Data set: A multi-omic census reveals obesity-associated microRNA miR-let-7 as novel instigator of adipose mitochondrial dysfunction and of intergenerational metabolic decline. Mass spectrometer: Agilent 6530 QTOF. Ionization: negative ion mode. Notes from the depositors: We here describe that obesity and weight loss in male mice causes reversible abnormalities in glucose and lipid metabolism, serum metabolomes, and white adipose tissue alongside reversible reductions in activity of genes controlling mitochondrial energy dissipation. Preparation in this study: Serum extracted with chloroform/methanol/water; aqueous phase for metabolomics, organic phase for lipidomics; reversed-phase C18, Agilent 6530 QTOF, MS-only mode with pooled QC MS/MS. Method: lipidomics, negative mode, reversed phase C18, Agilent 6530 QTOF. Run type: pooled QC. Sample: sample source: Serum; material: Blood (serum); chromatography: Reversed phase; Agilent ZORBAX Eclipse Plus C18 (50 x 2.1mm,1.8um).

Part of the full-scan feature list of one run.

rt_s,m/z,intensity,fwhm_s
377,832.642,1.2e3,2
377,217.122,1.0e3,4
377,1034.339,9.1e2,3
377,1034.652,9.4e2,2
377,209.004,1.2e3,5
377,352.212,9.4e2,3
378,382.376,1.1e3,16
378,253.030,1.2e3,4
378,269.089,1.1e3,7
378,241.218,1.4e3,14
378,340.125,9.4e2,15
378,456.995,9.1e2,30
378,285.181,1.3e3,10
379,374.992,1.1e3,14
379,800.623,9.9e2,6
379,223.137,9.4e2,2
379,179.056,1.2e3,4
380,790.595,2.1e3,7
380,341.110,1.5e3,11
380,422.131,1.3e3,19
380,282.252,1.2e3,18
380,488.382,1.3e3,7
380,400.146,1.6e3,22
380,291.198,1.4e3,28
380,481.424,1.2e3,6
380,217.122,1.1e3,2
381,256.234,9.9e2,1
382,1085.720,1.5e3,6
382,792.573,1.5e3,5
382,808.546,1.2e3,4
382,352.213,1.1e3,16
382,159.977,9.9e2,8
382,938.552,1.6e3,6
382,367.360,1.6e3,5
383,1086.724,1.3e3,7
383,59.077,2.0e3,72
383,1020.553,1.5e3,5
383,819.609,1.1e3,2
383,223.141,9.9e2,3
383,285.184,1.2e3,8
383,915.583,9.3e2,1
384,256.236,1.5e3,27
384,939.554,1.0e3,7
384,291.198,1.5e3,9
384,996.554,1.3e3,7
384,871.660,1.8e3,9
384,862.633,1.2e3,7
384,481.426,1.1e3,8
385,750.760,1.2e3,3
386,914.554,1.5e3,6
386,277.183,1.3e3,5
386,489.279,1.2e3,15
386,353.207,9.0e2,12
386,545.455,1.3e3,7
386,285.181,1.2e3,9
386,811.566,9.9e2,6
386,818.626,2.1e3,4
386,113.989,1.2e3,13
387,810.562,1.3e3,8
387,1022.572,1.2e3,8
387,159.975,1.1e3,4
387,421.154,1.1e3,5
387,860.604,1.0e3,2
387,337.234,1.0e3,5
387,155.001,9.1e2,7
387,940.577,1.8e3,3
387,113.072,1.2e3,12
389,305.215,1.6e3,46
389,600.511,1.0e3,6
389,340.125,9.7e2,12
389,835.566,1.9e3,7
389,277.185,1.5e3,4
389,269.090,1.0e3,10
390,626.567,1.1e3,10
390,421.157,9.9e2,11
390,225.009,9.0e2,4
390,916.571,1.2e3,7
390,101.001,1.2e3,4
390,667.595,1.1e3,5
390,625.559,2.0e3,7
390,954.643,1.9e3,13
390,940.594,9.5e2,3
390,309.175,1.3e3,30
390,1036.644,1.1e3,12
390,998.568,1.0e3,9
390,800.565,9.8e2,7
391,622.477,1.4e3,9
391,860.623,1.3e3,2
391,218.005,1.9e3,2
391,358.994,1.1e3,6
392,291.199,1.3e3,17
392,248.961,1.8e3,22
392,956.664,1.2e3,6
392,248.963,1.1e3,3
392,878.648,1.1e3,7
392,818.612,1.6e3,7
393,223.140,1.0e3,3
393,924.670,1.6e3,6
393,978.642,1.4e3,6
393,209.007,9.9e2,3
393,283.034,9.7e2,2
394,860.634,1.5e3,5
394,285.182,1.3e3,37
394,529.460,1.2e3,20
394,388.029,9.8e2,41
394,319.231,9.1e2,17
394,101.001,9.3e2,4
394,898.650,2.0e3,9
394,353.204,1.1e3,13
394,389.290,9.1e2,2
395,340.123,1.1e3,5
395,352.215,1.0e3,5
395,844.643,1.9e3,4
395,921.645,1.8e3,11
395,1010.683,1.5e3,7
395,277.185,1.4e3,4
395,381.373,1.3e3,8
396,899.651,1.1e3,7
396,581.430,1.1e3,6
396,771.635,1.2e3,8
396,217.121,1.1e3,4
396,821.627,9.8e2,8
396,253.031,9.1e2,15
396,401.135,9.4e2,8
397,948.675,2.1e3,6
397,1003.661,1.1e3,6
397,869.652,1.0e3,8
397,1091.684,1.3e3,7
400,306.027,1.8e3,37
400,313.079,1.5e3,6
400,942.683,1.5e3,7
400,113.071,1.3e3,5
400,422.131,1.3e3,7
400,844.618,1.2e3,12
400,804.611,1.1e3,4
400,283.032,1.1e3,10
400,915.653,1.0e3,4
400,805.615,9.6e2,8
400,910.659,2.0e3,7
400,860.673,2.0e3,7
400,914.657,1.6e3,8
400,832.648,1.0e3,7
400,352.213,1.0e3,9
401,1199.703,1.1e3,10
401,890.686,9.1e2,10
401,849.644,1.9e3,9
401,400.146,1.7e3,32
401,957.970,1.4e3,24
401,888.678,9.0e2,3
401,797.653,1.7e3,8
401,1117.699,1.6e3,9
401,943.684,1.1e3,6
401,930.650,1.0e3,7
401,337.233,1.0e3,22
401,288.025,1.0e3,1
401,868.648,9.8e2,2
401,305.214,1.5e3,13
401,1029.681,1.2e3,9
401,269.091,1.1e3,14
402,874.693,1.9e3,5
402,217.121,1.1e3,3
402,836.635,1.1e3,8
402,134.047,9.9e2,3
402,474.406,9.6e2,1
402,1118.701,1.2e3,9
402,1111.682,1.0e3,7
402,804.610,1.1e3,5
402,832.635,9.5e2,2
402,622.477,9.2e2,8
403,831.651,9.7e2,8
403,863.655,9.2e2,11
403,181.070,1.1e3,13
403,179.058,1.1e3,29
403,218.006,1.9e3,8
403,754.575,1.1e3,8
403,884.673,9.2e2,6
403,650.571,1.9e3,7
403,940.667,1.6e3,7
403,422.136,1.1e3,8
404,626.568,1.4e3,7
404,936.676,1.1e3,7
404,862.650,1.3e3,7
404,832.645,9.9e2,3
405,908.653,1.7e3,7
405,886.692,1.2e3,8
405,968.699,1.1e3,7
406,728.558,2.0e3,7
406,610.574,1.7e3,6
407,430.156,9.4e2,9
407,825.665,1.2e3,6
407,341.112,1.5e3,34
407,666.604,1.1e3,9
407,724.571,1.1e3,6
408,465.307,1.4e3,21
408,729.566,1.0e3,7
408,538.998,9.4e2,16
409,197.050,1.2e3,47
409,101.001,1.1e3,13
409,174.001,9.4e2,9
409,373.011,1.7e3,52
